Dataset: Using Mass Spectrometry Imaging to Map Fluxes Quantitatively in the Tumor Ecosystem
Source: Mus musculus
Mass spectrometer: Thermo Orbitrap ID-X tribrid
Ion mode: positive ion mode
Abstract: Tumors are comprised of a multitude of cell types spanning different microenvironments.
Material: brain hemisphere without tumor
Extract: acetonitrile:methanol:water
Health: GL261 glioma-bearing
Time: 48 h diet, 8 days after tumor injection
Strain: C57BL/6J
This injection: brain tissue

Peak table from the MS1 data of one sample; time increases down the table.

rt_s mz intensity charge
520 78.009 2.4e3 -
522 123.964 9.1e3 -
522 236.950 2.5e3 -
524 552.845 5.7e4 -
524 550.881 4.9e4 -
524 178.975 1.9e4 -
524 115.086 6.3e3 -
524 456.909 2.9e3 -
524 240.142 2.9e3 -
526 726.845 2.0e4 -
526 74.096 1.6e4 -
526 374.910 4.8e3 -
526 406.146 3.4e3 -
526 194.982 2.8e3 -
526 471.884 2.3e3 -
528 212.092 4.8e4 -
528 154.086 1.7e3 -
530 136.062 2.3e4 -
530 130.086 4.9e3 -
530 111.092 4.3e3 -
530 235.913 2.4e3 -
530 252.144 2.3e3 -
531 121.086 1.1e4 -
531 329.013 1.0e4 -
531 522.988 7.9e3 -
531 158.154 7.6e3 -
531 516.968 7.5e3 -
531 326.003 6.8e3 -
531 93.045 6.8e3 -
531 95.060 6.8e3 -
531 527.034 6.4e3 -
531 519.978 5.6e3 -
531 199.987 5.4e3 -
531 347.023 4.9e3 -
531 106.053 4.6e3 -
531 142.086 2.8e3 -
531 158.081 2.2e3 -
531 80.024 2.1e3 -
533 104.106 5.3e4 -
533 145.134 1.0e4 -
533 87.044 7.0e3 -
533 88.076 5.9e3 -
533 99.055 4.7e3 -
533 151.096 3.6e3 -
533 110.060 3.4e3 -
533 126.066 2.8e3 -
535 81.045 7.0e4 -
535 74.096 6.0e4 -
535 110.071 1.8e4 -
535 177.974 1.6e4 -
535 90.091 1.2e4 -
535 115.087 7.7e3 -
535 89.060 7.3e3 -
535 123.080 7.0e3 -
535 141.051 6.7e3 -
535 139.123 6.1e3 -
535 97.991 5.8e3 -
535 170.117 4.6e3 -
535 634.793 4.3e3 -
535 109.076 3.6e3 -
535 124.087 2.5e3 -
537 132.077 3.4e4 -
537 260.197 2.1e4 -
537 114.091 1.1e4 -
537 83.060 8.5e3 -
537 103.075 6.7e3 -
537 100.076 6.5e3 -
537 72.081 5.8e3 -
539 468.095 4.7e4 1
539 467.092 3.1e4 -
539 473.112 2.2e4 1
539 466.088 2.2e4 -
539 472.108 2.1e4 -
539 471.105 1.4e4 -
539 105.103 7.8e3 -
539 465.085 6.8e3 -
541 92.036 5.4e4 -
541 116.071 8.1e3 -
541 269.977 7.4e3 -
541 644.059 6.7e3 -
541 205.154 6.2e3 -
541 414.862 5.7e3 -
541 95.060 5.6e3 -
541 132.102 4.9e3 -
543 340.019 1.5e4 -
543 177.975 1.2e4 -
543 88.076 9.1e3 -
543 93.045 7.2e3 -
543 128.071 6.6e3 -
543 113.107 6.2e3 -
543 124.059 2.4e3 -
545 105.104 3.2e4 -
545 90.091 1.1e4 -
545 114.091 8.7e3 -
545 86.096 6.9e3 -
545 714.558 5.1e3 -
545 100.112 4.7e3 -
545 127.050 2.5e3 -
549 173.477 3.4e4 -
549 88.076 1.1e4 -
549 614.772 9.5e3 -
549 322.993 8.4e3 -
549 572.850 6.0e3 -
549 96.044 5.3e3 -
549 107.060 4.4e3 -
551 523.998 4.5e4 -
551 178.975 1.2e4 -
551 104.115 9.2e3 -
551 104.098 8.0e3 -
551 100.076 7.3e3 -
551 123.040 7.1e3 -
551 104.138 4.8e3 -
551 104.075 4.2e3 -
551 104.425 3.5e3 -
552 80.049 1.5e4 -
552 109.076 1.2e4 -
552 104.115 1.2e4 -
552 104.099 1.1e4 -
552 158.154 9.7e3 -
552 123.964 9.6e3 -
552 190.107 9.6e3 -
552 87.044 8.3e3 -
552 141.051 7.0e3 -
552 529.014 5.8e3 -
552 118.065 4.1e3 -
552 145.985 3.8e3 -
554 212.092 3.9e4 -
554 341.003 1.6e4 -
554 126.103 1.5e4 -
554 131.118 7.4e3 -
554 792.747 6.5e3 -
556 104.037 1.3e4 -
556 177.975 1.2e4 -
556 89.060 6.4e3 -
556 265.112 6.2e3 -
556 100.024 4.9e3 -
558 136.062 2.0e4 -
558 90.091 1.2e4 -
558 116.143 6.5e3 -
558 164.128 4.4e3 -
558 134.117 3.5e3 -
558 234.077 3.5e3 -
558 271.975 2.1e3 -
560 156.077 2.4e4 -
560 132.077 2.0e4 -
560 83.060 8.0e3 -
560 97.076 4.6e3 -
560 206.154 4.4e3 -
560 124.059 2.9e3 -
562 109.076 1.5e4 -
562 122.071 3.5e3 -
562 239.149 2.3e3 -
562 128.082 2.1e3 -
562 124.087 2.0e3 -
562 88.233 1.9e3 -
564 145.134 1.2e4 -
564 123.100 6.0e3 -
564 176.964 4.7e3 -
564 214.099 2.9e3 -
566 92.036 6.9e4 -
566 352.928 5.2e4 -
566 212.092 5.0e4 -
566 198.950 2.4e4 -
566 92.037 1.9e4 -
566 374.909 5.6e3 -
566 100.076 4.8e3 -
566 528.887 4.1e3 -
566 257.973 3.6e3 -
566 107.060 3.0e3 -
566 202.177 2.5e3 -
566 203.082 2.0e3 -
566 198.149 1.9e3 -
568 121.086 9.8e3 -
568 184.073 8.0e3 -
568 188.070 6.3e3 -
568 553.846 4.9e3 -
568 536.885 2.5e3 -
568 198.124 2.1e3 -
570 173.478 1.4e4 -
570 145.134 1.2e4 -
570 115.087 9.4e3 -
570 190.107 8.7e3 -
570 83.060 8.1e3 -
570 99.055 6.8e3 -
570 123.100 6.5e3 -
570 175.144 5.5e3 -
570 163.133 3.8e3 -
570 150.055 2.8e3 -
570 204.089 2.7e3 -
572 81.045 6.1e4 -
572 74.096 5.4e4 -
572 110.071 1.1e4 -
572 112.050 9.6e3 -
572 152.071 8.3e3 -
572 86.096 4.1e3 -
572 290.269 2.5e3 -
572 194.117 1.9e3 -
572 116.037 1.9e3 -
574 105.045 1.7e4 -
574 74.096 1.4e4 -
574 123.964 9.2e3 -
574 123.040 5.9e3 -
574 332.331 3.4e3 -
574 133.063 3.1e3 -
574 167.154 2.0e3 -
576 104.037 1.6e4 -
576 121.086 1.1e4 -
576 93.040 8.5e3 -
576 139.123 7.4e3 -
576 151.061 4.3e3 -
576 172.116 3.3e3 -
576 132.065 2.8e3 -
578 178.975 1.3e4 -
578 87.044 8.9e3 -
578 157.028 6.2e3 -
578 89.060 5.5e3 -
578 86.060 4.4e3 -
578 118.065 3.9e3 -
578 103.131 3.8e3 -
578 84.044 3.5e3 -
578 714.728 3.1e3 -
580 80.049 1.6e4 -
581 203.150 1.4e4 1
581 188.070 6.0e3 -
581 95.060 5.7e3 -
581 72.081 5.1e3 -
581 164.128 4.7e3 -
581 152.082 3.4e3 -
583 394.891 4.7e4 -
583 93.040 1.1e4 -
583 145.134 1.1e4 -
583 112.051 1.1e4 -
583 189.157 1.0e4 -
583 116.143 7.4e3 -
583 103.075 6.8e3 -
583 100.076 5.5e3 -
583 125.107 3.7e3 -
583 105.070 2.6e3 -
583 129.102 2.5e3 -
583 398.875 2.3e3 -
583 120.066 2.3e3 -
583 217.998 1.8e3 -
585 79.042 6.0e4 1
585 146.980 5.9e4 -
585 306.082 9.4e3 -
585 393.907 8.8e3 -
585 123.100 8.5e3 -
585 612.812 7.9e3 -
585 130.086 4.9e3 -
585 88.076 4.8e3 -
585 551.885 2.7e3 -
585 97.065 2.3e3 -
587 189.158 5.5e4 1
587 121.966 2.7e4 -
587 574.827 2.6e4 -
587 254.949 1.9e4 -
587 454.858 1.0e4 -
587 434.871 3.8e3 -
587 111.092 3.8e3 -
587 156.102 2.7e3 -
587 80.024 2.7e3 -
587 152.107 2.0e3 -
587 193.133 1.9e3 -
589 79.041 1.5e4 -
589 86.096 4.6e3 -
589 84.081 4.1e3 -
589 151.096 3.8e3 -
589 134.012 3.8e3 -
589 149.023 3.0e3 -
589 656.776 2.9e3 -
589 629.838 2.8e3 -
589 198.149 2.5e3 -
589 311.101 2.0e3 -
591 90.091 1.7e4 -
591 115.087 9.0e3 -
591 331.107 6.3e3 -
591 329.100 5.6e3 -
591 330.104 5.3e3 -
591 163.133 4.0e3 -
593 322.077 1.4e4 -
593 130.086 1.1e4 -
593 332.110 5.9e3 -
593 72.081 4.5e3 -
593 344.059 4.1e3 -
593 126.055 4.1e3 -
593 714.475 3.6e3 -
593 144.065 3.1e3 -
593 74.060 3.0e3 -
595 74.096 1.4e4 -
595 178.975 1.3e4 -
595 158.154 8.5e3 -
595 89.060 6.3e3 -
595 236.934 6.2e3 -
595 155.070 3.3e3 -
595 142.086 2.0e3 -
595 239.135 1.7e3 -
597 81.045 5.7e4 -
597 121.086 1.1e4 -
597 116.143 5.8e3 -
597 84.081 5.4e3 -
597 99.055 4.8e3 -
597 238.935 3.2e3 -
597 427.378 2.8e3 -
597 194.117 2.0e3 -
601 74.096 5.6e4 1
601 273.917 8.0e3 -
601 152.071 6.0e3 -
601 86.096 3.4e3 -
603 130.159 1.2e4 -
603 139.123 6.4e3 -
603 103.956 5.3e3 -
603 111.080 2.2e3 -
603 118.123 1.8e3 -
605 212.092 2.9e4 -
605 123.964 1.2e4 -
605 178.975 1.2e4 -
605 113.107 5.9e3 -
605 78.009 3.2e3 -
605 257.973 2.3e3 -
605 238.024 1.8e3 -
605 203.082 1.8e3 -
607 86.060 5.8e3 -
607 88.076 5.2e3 -
607 132.056 4.9e3 -
607 90.073 4.1e3 -
607 92.033 2.9e3 -
607 198.149 2.7e3 -
607 183.101 1.9e3 -
609 146.980 6.6e4 -
609 352.929 3.8e4 -
609 80.049 1.5e4 -
609 750.791 1.3e4 -
609 93.040 9.3e3 -
609 100.076 6.1e3 -
609 93.045 5.4e3 -
609 100.112 4.9e3 -
609 116.002 4.3e3 -
609 390.891 3.4e3 -
609 97.991 3.4e3 -
609 88.066 3.1e3 -
609 530.904 3.0e3 -
609 200.957 2.8e3 -
609 129.066 2.5e3 -
609 239.149 2.4e3 -
609 152.107 2.1e3 -
611 74.096 5.6e4 -
611 177.975 1.1e4 -
611 83.060 8.4e3 -
611 111.092 4.2e3 -
611 106.086 2.8e3 -
611 82.048 2.7e3 -
611 432.847 2.2e3 -
611 614.773 1.8e3 -
611 588.838 1.8e3 -
613 74.096 2.0e4 -
613 113.107 6.2e3 -
613 236.934 5.9e3 -
613 476.840 3.9e3 -
613 154.061 2.4e3 -
613 151.087 2.4e3 -
615 212.092 4.0e4 -
615 92.036 1.2e4 -
615 374.909 4.0e3 -
615 199.987 3.6e3 -
615 139.095 2.2e3 -
617 156.077 9.8e3 -
617 193.143 2.5e3 -
619 91.029 5.1e4 1
619 115.087 9.7e3 -
619 87.044 8.0e3 -
619 158.154 7.9e3 -
619 116.143 6.4e3 -
619 100.112 6.1e3 -
619 145.986 5.9e3 -
619 96.044 5.1e3 -
619 89.070 4.5e3 -
619 132.066 3.1e3 -
619 220.932 3.0e3 -
619 375.905 2.7e3 -
619 590.800 1.9e3 -
619 594.832 1.8e3 -
621 74.096 6.9e4 -
621 114.091 7.9e3 -
621 770.765 6.9e3 -
621 86.060 6.6e3 -
621 772.773 5.5e3 -
621 95.060 5.4e3 -
621 139.018 4.5e3 -
621 269.107 2.3e3 -
623 81.045 5.7e4 -
623 79.042 5.5e4 -
623 83.060 7.2e3 -
623 214.927 5.5e3 -
623 91.054 3.9e3 -
623 152.092 3.8e3 -
623 133.063 3.3e3 -
623 109.076 2.7e3 -
623 101.071 1.8e3 -
624 146.980 6.4e4 -
624 123.055 4.8e4 -
